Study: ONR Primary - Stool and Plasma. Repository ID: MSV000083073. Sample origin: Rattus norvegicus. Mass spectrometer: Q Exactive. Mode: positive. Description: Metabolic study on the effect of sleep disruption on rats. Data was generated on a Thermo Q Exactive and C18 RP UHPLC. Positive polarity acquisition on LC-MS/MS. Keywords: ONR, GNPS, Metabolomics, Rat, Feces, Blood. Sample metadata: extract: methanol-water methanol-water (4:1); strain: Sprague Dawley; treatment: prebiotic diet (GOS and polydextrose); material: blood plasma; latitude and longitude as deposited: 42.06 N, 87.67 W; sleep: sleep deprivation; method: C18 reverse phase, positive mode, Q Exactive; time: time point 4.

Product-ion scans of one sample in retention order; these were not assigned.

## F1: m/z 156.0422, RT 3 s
m/z 72.9379 | int 550; m/z 74.0972 | int 160; m/z 74.9383 | int 60; m/z 90.9483 | int 221; m/z 108.9583 | int 54; m/z 113.9640 | int 757; m/z 114.9675 | int 51; m/z 115.9644 | int 150; m/z 130.0634 | int 120; m/z 131.9745 | int 494; m/z 132.9591 | int 32; m/z 132.9772 | int 54; m/z 133.9745 | int 92; m/z 156.0423 | int 1000

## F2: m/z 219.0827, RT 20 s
m/z 62.9825 | int 170; m/z 84.0814 | int 27; m/z 85.0291 | int 51; m/z 86.9935 | int 65; m/z 87.9775 | int 127; m/z 98.9760 | int 27; m/z 104.9926 | int 36; m/z 156.0650 | int 24; m/z 159.0505 | int 905; m/z 162.0502 | int 128; m/z 177.0611 | int 921; m/z 202.0563 | int 36; m/z 203.0398 | int 100; m/z 219.0831 | int 1000

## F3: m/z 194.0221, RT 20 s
m/z 55.9635 | int 10; m/z 58.0659 | int 24; m/z 82.9454 | int 34; m/z 107.8710 | int 14; m/z 135.0029 | int 297; m/z 135.0438 | int 115; m/z 136.0062 | int 34; m/z 154.9690 | int 15; m/z 194.0222 | int 1000

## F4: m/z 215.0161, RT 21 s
m/z 62.9824 | int 101; m/z 72.0816 | int 170; m/z 80.9484 | int 57; m/z 84.9605 | int 49; m/z 107.9056 | int 26; m/z 126.8873 | int 26; m/z 136.0481 | int 116; m/z 154.9690 | int 48; m/z 215.0161 | int 1000

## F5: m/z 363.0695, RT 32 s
m/z 122.9313 | int 31; m/z 142.9384 | int 115; m/z 150.8375 | int 33; m/z 195.0601 | int 42; m/z 214.9548 | int 30; m/z 243.1206 | int 136; m/z 283.1133 | int 86; m/z 363.0695 | int 1000

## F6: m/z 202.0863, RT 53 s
m/z 156.0807 | int 132; m/z 157.0757 | int 49; m/z 184.0757 | int 1000; m/z 185.0793 | int 56; m/z 202.0865 | int 414

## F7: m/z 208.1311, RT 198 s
m/z 84.9603 | int 204; m/z 143.9968 | int 82; m/z 149.0601 | int 157; m/z 208.1311 | int 1000

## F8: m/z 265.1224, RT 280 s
m/z 113.0160 | int 43; m/z 201.0797 | int 56; m/z 219.0903 | int 1000; m/z 237.1009 | int 838; m/z 242.1062 | int 114; m/z 260.1168 | int 61

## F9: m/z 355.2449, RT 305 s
m/z 81.0705 | int 141; m/z 105.0704 | int 80; m/z 107.0860 | int 80; m/z 109.1019 | int 90; m/z 119.0858 | int 112; m/z 131.0858 | int 80; m/z 145.1013 | int 154; m/z 147.1163 | int 121; m/z 159.1169 | int 172; m/z 161.1323 | int 163; m/z 184.1381 | int 70; m/z 255.2103 | int 94; m/z 338.0791 | int 78; m/z 355.2432 | int 1000

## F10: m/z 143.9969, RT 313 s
m/z 56.9655 | int 54; m/z 62.9297 | int 22; m/z 70.0132 | int 30; m/z 79.0185 | int 230; m/z 84.9603 | int 507; m/z 88.0237 | int 197; m/z 97.0081 | int 86; m/z 102.9707 | int 153; m/z 120.0239 | int 71; m/z 120.9653 | int 25; m/z 120.9812 | int 73; m/z 121.9663 | int 197; m/z 122.0195 | int 1000; m/z 134.0122 | int 34

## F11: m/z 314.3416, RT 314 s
m/z 129.4380 | int 38; m/z 257.4572 | int 50; m/z 304.8895 | int 57; m/z 314.3413 | int 1000

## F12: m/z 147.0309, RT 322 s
m/z 64.9280 | int 45; m/z 97.0079 | int 51; m/z 102.9895 | int 30; m/z 105.9539 | int 22; m/z 122.0194 | int 90; m/z 123.9646 | int 243; m/z 124.0151 | int 1000; m/z 130.0287 | int 68; m/z 142.0256 | int 155; m/z 147.0308 | int 62
